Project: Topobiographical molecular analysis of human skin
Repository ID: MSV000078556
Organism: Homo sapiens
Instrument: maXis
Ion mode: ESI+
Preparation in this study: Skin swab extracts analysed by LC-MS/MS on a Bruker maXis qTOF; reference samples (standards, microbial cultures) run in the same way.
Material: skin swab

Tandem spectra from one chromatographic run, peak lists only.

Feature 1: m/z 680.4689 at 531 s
strong (>30%): 337.1039 365.1353 366.1378
medium (5-30%): 251.0464 283.2604 284.2636 327.0775 328.0805 338.1049 367.1425 383.1423 439.2000 495.2651 663.4500 664.4543 677.5020 677.6131 678.6045

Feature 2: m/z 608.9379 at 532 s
strong (>30%): 423.3596
medium (5-30%): 405.3473 424.3635 597.9517 598.9516 600.4203 606.4695 606.9699 608.9442
weak (<5%): 173.1505 217.1564 233.1850 261.1805 295.2229 406.3562 425.3644 577.4836 598.4528

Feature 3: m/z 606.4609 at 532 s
strong (>30%): 606.4661
medium (5-30%): 117.0877 133.0875 137.0967 149.1337 173.1514 183.0992 255.2311 261.1926 279.1943 311.2215 365.1309 423.3610 597.9523 600.4331 600.9313 603.4600 604.5549

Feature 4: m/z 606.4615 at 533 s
strong (>30%): 597.9548 598.4526 606.4661
medium (5-30%): 173.1524 175.1347 225.1685 233.1752 255.2284 279.1967 365.1351 423.3619 589.4898 600.4274 601.4490 603.4214 604.4150 604.4478 604.5326

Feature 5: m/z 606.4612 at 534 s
strong (>30%): 598.4545 606.4673
medium (5-30%): 115.1118 173.1544 233.1713 255.2309 279.1953 291.2187 298.7399 365.1278 429.3776 596.4855 597.9569 598.9544 600.4308 600.9316 601.4352 604.4215

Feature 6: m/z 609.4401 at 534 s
strong (>30%): 173.1529 597.9570 606.4657 606.9645 607.4680 609.4435
medium (5-30%): 115.1112 174.1539 233.1704 272.1896 289.2390 293.1742 295.2266 577.4742 598.4527 598.9573 600.4321 601.4356

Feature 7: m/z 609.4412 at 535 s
strong (>30%): 606.4661 606.9686 607.4704 609.4464
medium (5-30%): 115.1110 117.0877 163.0782 173.1543 175.1286 233.1729 272.1953 279.1951 597.9562 598.4547 598.9524 599.4642 600.4393 605.9613

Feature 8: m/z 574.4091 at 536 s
strong (>30%): 227.1973 317.1704 377.2853 574.4114
medium (5-30%): 95.0876 106.0781 115.0552 119.0842 123.0766 138.0575 160.1086 191.0984 301.1791 385.3472 404.4284 560.4939 569.3415 572.4419

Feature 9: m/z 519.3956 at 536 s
strong (>30%): 233.1145 517.3832 519.3993
medium (5-30%): 99.9504 107.9703 128.1074 145.0085 161.0988 173.1487 177.0896 185.1295 223.1349 235.1368 251.1144 269.1653 303.2840 494.3358 517.5938

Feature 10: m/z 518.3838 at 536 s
strong (>30%): 233.1133 518.3871
medium (5-30%): 95.0488 109.0639 175.1265 177.0887 209.1189 234.1144 251.1281 253.1254 262.1498 284.1409 321.1637 365.1375 392.1917 405.9171 465.3600 515.3618

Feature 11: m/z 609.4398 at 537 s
strong (>30%): 598.4528 606.4667 606.9694 607.4700 609.4469
medium (5-30%): 116.0812 117.0910 173.1545 174.1532 233.1737 269.7190 272.1900 293.1745 299.2466 597.9572 598.9509 601.4416 607.4219

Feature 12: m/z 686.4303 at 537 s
strong (>30%): 686.4316
medium (5-30%): 109.0639 139.0708 157.1194 191.1094 252.0447 309.2775 329.0717 338.1134 373.2628 404.2587 429.2828 633.5257 666.4648 667.4657 682.5627 683.5809 684.0436

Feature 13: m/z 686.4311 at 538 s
strong (>30%): 686.4348
medium (5-30%): 95.0837 115.1131 153.0905 201.1574 227.1309 283.1665 290.7271 295.2635 320.2593 373.2014 384.1424 427.2150 440.2049 665.4537 682.5654 683.5013 684.6063

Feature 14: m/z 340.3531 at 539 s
strong (>30%): 163.0746 338.1045 340.3565
medium (5-30%): 105.0312 109.0701 135.1090 173.1016 197.0392 203.0058 218.1970 254.8713 257.2437 271.0082 301.1516

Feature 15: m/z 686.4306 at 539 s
strong (>30%): 682.5651 686.4381
medium (5-30%): 130.0704 135.1127 184.1462 187.1061 309.2672 347.1851 384.1463 399.8514 402.2284 432.2638 441.2114 495.4062 623.4551 653.5660 666.4619 684.5552

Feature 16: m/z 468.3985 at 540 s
strong (>30%): 177.1252 195.1367
medium (5-30%): 105.0669 107.0824 121.0619 135.0780 153.0874 159.1158 169.1212 175.0193 178.1287 185.0755 196.1436 199.1435 366.3771 377.2336 451.3804 466.3985

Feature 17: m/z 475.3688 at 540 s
strong (>30%): 473.3584 475.3726
medium (5-30%): 137.0060 149.1386 172.1146 175.0138 191.0990 192.1045 221.1023 235.0780 277.1401 291.1375 335.1660 337.1023 338.1062 382.7602 434.1342 437.3430

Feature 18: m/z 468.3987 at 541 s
strong (>30%): 177.1263 195.1374
medium (5-30%): 105.0681 107.0827 121.0642 135.0801 135.1160 139.0739 149.1313 153.0898 154.0958 172.1064 175.0104 193.8678 196.1380 294.0417 433.3732 451.3713

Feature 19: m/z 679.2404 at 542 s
strong (>30%): 337.1031 365.1338 663.4510 664.4534
medium (5-30%): 283.2613 284.2637 327.0781 338.1033 366.1382 383.1400 384.1453 439.2047 440.2066 495.2630 607.3923 665.4614 676.6081 677.6108

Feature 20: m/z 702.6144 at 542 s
strong (>30%): 309.2771 365.1335 702.6201
medium (5-30%): 106.0392 143.0805 221.1366 227.1332 307.2649 308.2346 310.2414 310.2825 354.2219 376.2264 630.4843 699.4774 699.5366 700.5293 700.6088

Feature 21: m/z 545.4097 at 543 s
strong (>30%): 545.4163
medium (5-30%): 109.0639 152.0714 153.0865 171.1376 175.1506 201.0757 203.1362 219.1379 227.2014 233.0857 259.1584 261.1463 406.3741 439.3071 503.2655 513.2744 543.3848

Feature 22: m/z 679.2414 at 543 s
strong (>30%): 283.2609 337.1043 365.1357 366.1369
medium (5-30%): 284.2610 327.0771 338.1056 367.1365 383.1375 439.2038 440.2086 495.2594 663.4525 664.4574 676.6026 677.4686 677.5038 677.6060

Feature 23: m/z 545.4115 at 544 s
strong (>30%): 545.4143
medium (5-30%): 261.1448
weak (<5%): 120.0844 141.1182 145.1067 153.0783 163.1104 179.1436 180.1429 181.1958 221.1534 250.1388 262.1523 285.2379 355.2031 508.4391 512.6934 543.3787

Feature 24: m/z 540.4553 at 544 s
strong (>30%): 151.0746 221.1533 239.1648
medium (5-30%): 105.0682 106.0720 109.0641 119.0847 121.0998 139.0733 145.0987 152.0787 155.1033 161.1336 163.1108 164.1141 181.1200 203.1405 222.1544

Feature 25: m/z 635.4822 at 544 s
strong (>30%): 283.2613 632.5825 635.4854
medium (5-30%): 115.1102 116.1191 117.0927 173.1483 223.1707 270.2187 284.2625 289.2342 309.1988 626.9717 627.4736 629.4516 632.4634 633.4217 633.5834

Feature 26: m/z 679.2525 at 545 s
strong (>30%): 283.2620 337.1030 365.1340 366.1392
medium (5-30%): 127.0744 284.2652 338.1099 361.2359 383.1433 439.2012 440.2120 495.2596 663.4546 664.4532 676.4775 676.6125 677.4769 677.6127

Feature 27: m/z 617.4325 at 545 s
strong (>30%): 617.4368
medium (5-30%): 123.1164 129.0526 175.1164 177.1163 221.1881 222.1916 232.1881 233.1691 241.2055 243.1759 247.1605 252.1743 279.2325 361.2274 365.1355 425.2244 615.4569

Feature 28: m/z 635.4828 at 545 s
strong (>30%): 283.2611 627.4761 635.4883
medium (5-30%): 117.0903 141.1150 173.1544 175.1302 233.1804 284.2655 291.2142 299.2386 626.9760 627.9728 629.4449 632.5806 633.4279 633.4656 633.5825

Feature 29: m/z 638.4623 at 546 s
strong (>30%): 635.4916 635.9883 636.4944 638.4668
medium (5-30%): 115.1118 117.0891 173.1554 233.1754 275.1621 298.7347 311.2158 313.2662 327.7606 359.2614 385.2017 627.4816 629.4586 629.9569

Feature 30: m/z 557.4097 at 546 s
strong (>30%): 557.4151
medium (5-30%): 91.0579 109.0598 151.1485 168.1132 175.1111 192.1121 227.1314 255.2281 258.2278 301.1749 419.9317 521.4155 523.4472 538.8267 539.4244 540.4307 555.4157

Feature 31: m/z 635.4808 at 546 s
strong (>30%): 283.2614 635.4886
medium (5-30%): 115.1101 173.1529 175.1340 211.0930 284.2680 617.4542 618.4482 626.9789 627.4755 627.9791 629.9659 632.5793 633.4310 633.4763 633.5859
weak (<5%): 632.4712

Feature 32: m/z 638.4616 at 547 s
strong (>30%): 635.4860 635.9899 636.4905 638.4688
medium (5-30%): 117.0914 173.1511 231.1950 307.1501 347.2815 385.2274 617.4506 626.9757 627.9791 628.4752 629.4671 629.9526 633.5735 635.8826

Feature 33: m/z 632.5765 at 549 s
strong (>30%): 173.1524 283.2611 284.2649 632.5817
medium (5-30%): 115.1101 134.1176 141.1135 203.1617 231.1938 291.2082 327.7556 347.2762 393.3504 411.3604 433.3528 463.3509 629.4744 630.4827

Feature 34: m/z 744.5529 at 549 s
strong (>30%): 309.2783 741.5236
medium (5-30%): 97.0656 122.1081 159.1241 221.1942 247.0950 310.2782 330.2379 365.1281 398.3820 485.2852 488.3056 505.8558 629.4168 709.5203 742.5081 742.5452

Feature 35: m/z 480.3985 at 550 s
strong (>30%): 179.1051
medium (5-30%): 105.0706 107.0840 111.0437 119.0843 133.1004 135.0790 135.1183 141.1089 151.1107 161.0941 162.0993 177.0873 180.1105
weak (<5%): 112.0554 137.0642 141.1277 478.3217

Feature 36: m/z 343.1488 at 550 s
strong (>30%): 105.0333 163.0748
medium (5-30%): 107.0839 127.1462 162.0973 163.0225 164.0774 195.0267 268.1683 309.2094 328.0773 341.2700 341.2965
weak (<5%): 106.0362

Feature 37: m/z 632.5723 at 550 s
strong (>30%): 283.2616
medium (5-30%): 157.0219 173.1532 231.1955 233.1738 241.2093 284.2661 346.1982 411.3663 412.3537 433.3469 616.5603 626.9729 627.5108 629.4028 629.4653 630.4890 630.5668

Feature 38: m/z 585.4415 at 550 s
strong (>30%): 411.3617 412.3643
medium (5-30%): 175.1103 183.1007 205.1246 234.2010 243.1773 279.1894 283.2649 284.2684 293.2101 295.1922 296.1903 317.1727 413.3672 477.3902 550.9721 585.4474

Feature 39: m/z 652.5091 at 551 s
strong (>30%): 337.1035
medium (5-30%): 121.1018 161.1242 235.1635 239.1591 308.1615 313.1940 323.2853 324.2983 338.1042 339.1137 361.2345 362.2409 365.1512 371.2371 379.2467 401.2205 652.5177

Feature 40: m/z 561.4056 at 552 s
strong (>30%): 561.4117
medium (5-30%): 109.0971 159.1141 163.1139 193.1311 243.2124 271.1753 290.9715 337.1128 523.4202 559.4000
weak (<5%): 116.0813 142.1143 151.1143 209.1104 282.2875 351.3207 361.3010

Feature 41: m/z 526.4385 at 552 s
strong (>30%): 193.1230 211.1323
medium (5-30%): 99.0437 105.0682 107.0881 113.0594 121.0997 123.0812 129.0515 133.1000 145.0732 149.1290 163.1089 175.1076 183.1247 195.1018 221.1291 509.4037

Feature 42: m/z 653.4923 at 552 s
strong (>30%): 337.1029 653.4963
medium (5-30%): 123.0856 151.0752 174.9850 234.1616 293.1801 307.2582 309.2766 315.1989 338.1045 361.2343 366.8036 371.2350 401.2245 603.4862 620.5084 650.4896

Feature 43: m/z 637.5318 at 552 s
strong (>30%): 637.5354
medium (5-30%): 119.0934 173.1553 179.1038 209.1506 227.2134 251.1295 252.1838 269.7204 281.1315 283.2582 284.2715 285.2716 293.1807 295.1889 363.2092 413.3739 635.4563

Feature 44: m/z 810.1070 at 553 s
strong (>30%): 283.2633 810.1115
medium (5-30%): 111.1229 115.1123 173.1521 233.1704 284.2643 285.2703 295.1544 298.7414 371.2438 439.3614 482.3595 796.6213 806.5568 807.5716 808.5390 808.5800

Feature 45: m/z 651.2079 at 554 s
strong (>30%): 337.1034
medium (5-30%): 267.1598 297.1629 323.2895 324.2985 338.1055 371.2432 377.2338 379.2478 396.3634 632.4907 632.5223 647.3964 647.4408 648.4428 648.5336 649.4801 649.5225

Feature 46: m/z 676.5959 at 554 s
strong (>30%): 283.2623 337.1037 365.1343
medium (5-30%): 284.2659 327.0783 338.1052 366.1418 395.3616 477.3839 663.4556 673.4957
weak (<5%): 267.1502 325.2278 339.1747 361.2414 375.2207 411.3644 664.4727

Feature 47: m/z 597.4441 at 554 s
strong (>30%): 411.3607 412.3676
medium (5-30%): 107.0518 132.0872 133.0991 183.1037 245.2296 259.1702 275.1644 277.1757 281.2532 293.1728 295.1918 296.1868 413.3731 423.3569 594.4763 597.4520

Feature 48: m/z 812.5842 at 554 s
strong (>30%): 283.2621 808.6862 809.6083 809.6924 810.1159 810.6130 812.5878
medium (5-30%): 115.1080 117.0917 173.1520 175.1322 284.2662 327.2423 495.3728 797.6160 802.1657 809.5387 810.6879

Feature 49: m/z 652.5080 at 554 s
strong (>30%): 337.1033 338.1049
medium (5-30%): 133.0991 153.0920 209.1134 237.1280 267.1565 297.1681 298.1781 339.1030 361.2332 362.2343 379.2459 380.2476 411.3615 412.3710 649.5530 652.5095

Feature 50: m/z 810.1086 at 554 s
strong (>30%): 283.2607 810.1172
medium (5-30%): 115.1101 125.1276 173.1521 233.1734 269.7137 272.2010 284.2660 365.1365 366.1589 641.4750 721.4935 801.9405 806.5904 806.6635 807.5696 808.6085

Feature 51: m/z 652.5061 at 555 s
strong (>30%): 337.1032 361.2366 379.2439
medium (5-30%): 151.1131 173.1525 183.1030 267.1561 268.1651 279.1595 279.1890 283.2644 297.1685 338.1054 339.1042 339.2490 362.2391 381.2571 411.3616

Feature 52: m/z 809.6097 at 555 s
strong (>30%): 283.2602 809.6172
medium (5-30%): 115.1103 117.0879 173.1547 175.1297 203.1617 207.1419 231.1951 284.2640 291.1546 365.1347 452.3499 802.6107 805.6580 806.5851 807.5400 807.5791

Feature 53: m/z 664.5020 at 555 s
strong (>30%): 115.0793 115.1119 191.1453 243.1698 283.2603 299.2433 326.1894 365.1299 365.2352 623.4455 656.0052 657.4985 661.4686 661.5274 662.4832 662.5301
medium (5-30%): 123.0789 339.2552

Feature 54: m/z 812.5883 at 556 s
strong (>30%): 283.2618 809.6121 809.6848 810.1155 810.6150 812.5931
medium (5-30%): 115.1086 117.0894 173.1524 174.1535 231.1929 269.7268 284.2643 285.2730 337.1019 735.5099 808.6826 810.5428

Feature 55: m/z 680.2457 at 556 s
strong (>30%): 337.1025 365.1336
medium (5-30%): 283.2600 284.2701 285.2682 338.1062 366.1388 367.1375 663.4597 676.6035 677.4705 677.6046 678.4683 678.6156
weak (<5%): 183.2059 237.1464 271.1622 281.1762

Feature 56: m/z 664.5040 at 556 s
strong (>30%): 664.5088
medium (5-30%): 115.1130 117.0895 141.1159 173.1522 269.2429 279.1519 356.7788 655.9977 656.4888 656.9995 659.4736 661.4595 661.5252 662.3749 662.4888 662.5812 662.9731

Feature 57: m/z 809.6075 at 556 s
strong (>30%): 283.2612 809.6149
medium (5-30%): 115.0724 115.1106 117.0901 173.1523 284.2676 365.1389 366.1313 499.3385 795.5503 801.6030 806.5735 806.6343 807.1006
weak (<5%): 111.0810 805.5568 806.6135

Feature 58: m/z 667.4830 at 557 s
strong (>30%): 664.5089 665.0132 665.5102 667.4928
medium (5-30%): 117.0872 119.0855 173.1497 175.1333 231.1963 305.2437 321.2388 371.2416 387.2780 656.5000 657.0078 659.4605 663.5586 665.5583

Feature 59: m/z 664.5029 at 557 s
strong (>30%): 664.5086
medium (5-30%): 115.1115 173.1529 231.1942 299.2400 655.9929 656.4980 658.4680 658.9783 661.4739 662.5229
weak (<5%): 243.1678 365.1336 656.9922 660.9537 662.4705 662.4871 662.5963

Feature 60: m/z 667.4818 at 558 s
strong (>30%): 664.5089 665.0082 665.5103 667.4875
medium (5-30%): 115.1109 117.0889 173.1542 175.1287 233.1720 283.2638 311.2160 365.1363 369.2585 443.8487 655.9942 656.5020 658.9626 663.5579
